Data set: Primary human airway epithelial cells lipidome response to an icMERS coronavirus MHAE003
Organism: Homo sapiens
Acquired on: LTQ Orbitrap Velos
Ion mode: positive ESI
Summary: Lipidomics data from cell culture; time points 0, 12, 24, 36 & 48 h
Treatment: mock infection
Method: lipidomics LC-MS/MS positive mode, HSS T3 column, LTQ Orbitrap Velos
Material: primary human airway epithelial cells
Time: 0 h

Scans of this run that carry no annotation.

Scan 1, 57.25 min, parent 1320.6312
s over 50%: 955.1144 / 1030.0277. m 15 to 50%: 518.2149 / 608.3682 / 890.5260 / 1002.3436 / 1028.8849 / 1046.8525 / 1063.0165 / 1132.7396 / 1143.1809 / 1293.3358 / 1308.3851 / 1312.5775.

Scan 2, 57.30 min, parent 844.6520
s over 50%: 184.0730. m 15 to 50%: 104.1071 / 659.5963. w up to 15%: 125.0011 / 169.1227 / 305.9713 / 396.8338 / 414.7728 / 572.7723 / 604.5217 / 615.4451 / 753.8323 / 825.6700 / 844.6462.

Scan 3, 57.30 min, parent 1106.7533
s over 50%: 309.3361 / 362.6577 / 516.3274 / 591.7695. m 15 to 50%: 501.0544 / 503.3711 / 602.9358 / 749.2161 / 833.0894 / 983.2903 / 987.2595 / 1057.0657 / 1075.1918 / 1089.1425.

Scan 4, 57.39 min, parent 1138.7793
s over 50%: 653.0061 / 976.2936 / 1121.3711. m 15 to 50%: 508.6818 / 538.5262 / 577.0675 / 630.3839 / 635.1158 / 717.6345 / 882.7981 / 976.9838 / 1061.1505 / 1067.6595 / 1111.4362.

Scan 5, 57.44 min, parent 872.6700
s over 50%: 687.9325 / 787.8949 / 814.9309 / 854.9468. m 15 to 50%: 184.1846 / 246.1921 / 564.4652 / 617.7432 / 786.8453 / 813.2041 / 814.0316 / 855.9071. w up to 15%: 588.4985 / 634.7700.

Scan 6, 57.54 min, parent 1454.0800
s over 50%: 726.6814 / 727.7346 / 728.7487. m 15 to 50%: 365.4415 / 718.8793 / 719.8243 / 734.9021 / 735.8782 / 950.0917. w up to 15%: 587.8204 / 720.8613 / 732.7452 / 949.1538 / 951.1000.

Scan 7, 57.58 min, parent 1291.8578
s over 50%: 658.9573 / 768.9915 / 1001.0360. m 15 to 50%: 520.4767 / 660.0084 / 775.1910 / 786.7537 / 838.9182 / 927.1989 / 1000.1575 / 1116.6177 / 1154.7858 / 1274.3317 / 1286.4979.

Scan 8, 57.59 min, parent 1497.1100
s over 50%: 603.7390 / 604.7677 / 629.7924 / 630.7885 / 770.8223 / 771.8961. m 15 to 50%: 726.8132 / 727.8854 / 744.8785 / 745.9197 / 752.8188 / 753.9030 / 994.1746. w up to 15%: 770.0167.

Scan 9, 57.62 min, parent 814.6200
s over 50%: 184.2178. m 15 to 50%: 185.1727. w up to 15%: 186.1481 / 629.7614.

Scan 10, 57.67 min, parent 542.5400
s over 50%: 524.5307. m 15 to 50%: 285.2981. w up to 15%: 256.2634 / 257.2667 / 258.2699 / 266.2841 / 267.2874 / 268.2908 / 284.2946 / 286.3010 / 303.3083 / 304.3119 / 506.5203 / 523.5273.

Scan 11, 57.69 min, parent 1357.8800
s over 50%: 774.8766. w up to 15%: 523.6951 / 584.8871 / 638.7023 / 651.3628 / 667.0508 / 721.9183 / 772.2056 / 787.2574 / 790.0132 / 1080.1597 / 1155.1481 / 1291.1051 / 1341.3971.

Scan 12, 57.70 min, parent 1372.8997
s over 50%: 786.8192 / 787.8811. m 15 to 50%: 408.2846 / 450.8901 / 660.3861 / 718.9401 / 765.9451 / 788.8064 / 790.0066 / 807.8016 / 1228.4119 / 1318.5013 / 1351.9105 / 1355.5000.

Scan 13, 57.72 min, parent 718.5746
s over 50%: 184.1217 / 577.6870. w up to 15%: 184.7899 / 478.4684.

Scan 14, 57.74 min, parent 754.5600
s over 50%: 390.4664 / 391.4610 / 392.4607. m 15 to 50%: 736.8328. w up to 15%: 613.7755 / 695.8079.

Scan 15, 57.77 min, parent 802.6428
s over 50%: 184.1024 / 744.7219 / 784.8531. m 15 to 50%: 185.1396 / 453.4589 / 499.4951 / 617.8688 / 661.8190 / 741.6893. w up to 15%: 464.5587 / 471.5132 / 603.8302 / 605.7466 / 743.2438.

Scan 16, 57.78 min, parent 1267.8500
s over 50%: 359.3059 / 462.4547 / 566.4480 / 847.9496 / 1164.1866 / 1202.7008 / 1206.1549. m 15 to 50%: 621.0423 / 721.3339 / 750.4679 / 871.2894 / 901.8612 / 958.8431 / 1191.5570.

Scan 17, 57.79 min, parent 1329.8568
s over 50%: 744.8448 / 745.8928 / 1039.1293. m 15 to 50%: 720.8994 / 721.8600 / 746.9558 / 761.7686 / 774.7657. w up to 15%: 760.8091 / 762.8955 / 803.1333 / 935.9718 / 1127.7018 / 1323.2465.

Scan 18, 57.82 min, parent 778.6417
s over 50%: 184.0732. m 15 to 50%: 185.0768 / 186.0776. w up to 15%: 95.0854 / 97.1013 / 125.0004 / 187.0805 / 247.2411 / 265.2539.

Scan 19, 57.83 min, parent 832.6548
s over 50%: 246.0886. m 15 to 50%: 184.0731 / 396.3620 / 494.3389. w up to 15%: 148.1121 / 185.0765 / 186.0770 / 269.2471 / 309.2779 / 339.2891.

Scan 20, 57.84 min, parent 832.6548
s over 50%: 494.4626. m 15 to 50%: 246.1405 / 814.8262. w up to 15%: 184.1245 / 339.3765 / 355.1783 / 396.4424 / 414.4388 / 495.1052 / 577.7703 / 587.8740 / 647.7902 / 773.6825 / 774.7896.

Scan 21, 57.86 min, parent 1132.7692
s over 50%: 646.8867. m 15 to 50%: 419.3484 / 628.7904 / 733.2112 / 773.2990 / 907.8918 / 1072.9441 / 1111.6527 / 1114.9941. w up to 15%: 617.7451 / 771.4485 / 890.4347 / 972.8770 / 1028.5291.

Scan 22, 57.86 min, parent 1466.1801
s over 50%: 720.8804 / 721.8444 / 744.8417 / 745.8245. m 15 to 50%: 722.8213 / 746.8167. w up to 15%: 734.8641 / 735.8584 / 758.8466 / 759.8440 / 904.9510 / 928.0208 / 928.9762 / 1406.4764.

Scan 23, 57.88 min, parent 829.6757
s over 50%: 184.1056. m 15 to 50%: 644.7978 / 771.8203 / 811.9147. w up to 15%: 184.9045 / 630.7831 / 643.7523 / 688.9630 / 744.8112 / 770.8445.

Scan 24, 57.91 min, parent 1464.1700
s over 50%: 720.8179 / 744.8158. m 15 to 50%: 758.8546. w up to 15%: 718.8196 / 719.8297 / 721.7971 / 734.8547 / 745.8261 / 746.8754 / 903.9781 / 927.8657 / 1405.6666.

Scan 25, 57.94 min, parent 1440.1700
s over 50%: 720.8446. m 15 to 50%: 734.8351. w up to 15%: 718.8086 / 720.1100 / 721.8224 / 722.8131 / 903.9269 / 1381.5403.

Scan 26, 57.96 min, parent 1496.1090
s over 50%: 603.7917 / 629.8799 / 720.8348 / 721.8981 / 744.7811 / 752.8633 / 770.8552. m 15 to 50%: 726.7489 / 769.9950 / 774.9714 / 775.9954 / 788.9199 / 993.0654. w up to 15%: 789.9586.

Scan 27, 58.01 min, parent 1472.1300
s over 50%: 603.7930 / 604.7482 / 605.7990 / 745.8439. m 15 to 50%: 726.7479 / 727.8816 / 728.8345 / 744.8679 / 746.7646. w up to 15%: 629.8043 / 744.1420 / 770.8046 / 968.2084 / 969.1113.

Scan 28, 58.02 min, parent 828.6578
s over 50%: 643.8491 / 770.7698. m 15 to 50%: 184.1517 / 687.8391 / 810.9108. w up to 15%: 184.9945 / 587.7032 / 629.7548 / 645.9390 / 707.8333 / 741.8010 / 769.5839 / 771.5591 / 811.8276.

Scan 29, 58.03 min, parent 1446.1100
s over 50%: 629.7776 / 770.7043. w up to 15%: 577.8114 / 578.7792 / 579.8461 / 628.8966 / 630.6476 / 676.8210 / 720.6966 / 727.8721 / 745.0212 / 769.0883 / 771.6492 / 993.2753.

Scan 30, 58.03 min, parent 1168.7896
s over 50%: 683.0453 / 844.9290 / 1007.0085 / 1151.2212. m 15 to 50%: 603.3812 / 665.1646 / 798.8507 / 989.0634. w up to 15%: 239.1637 / 283.9113 / 517.3314 / 567.5201 / 594.5132 / 840.2012.
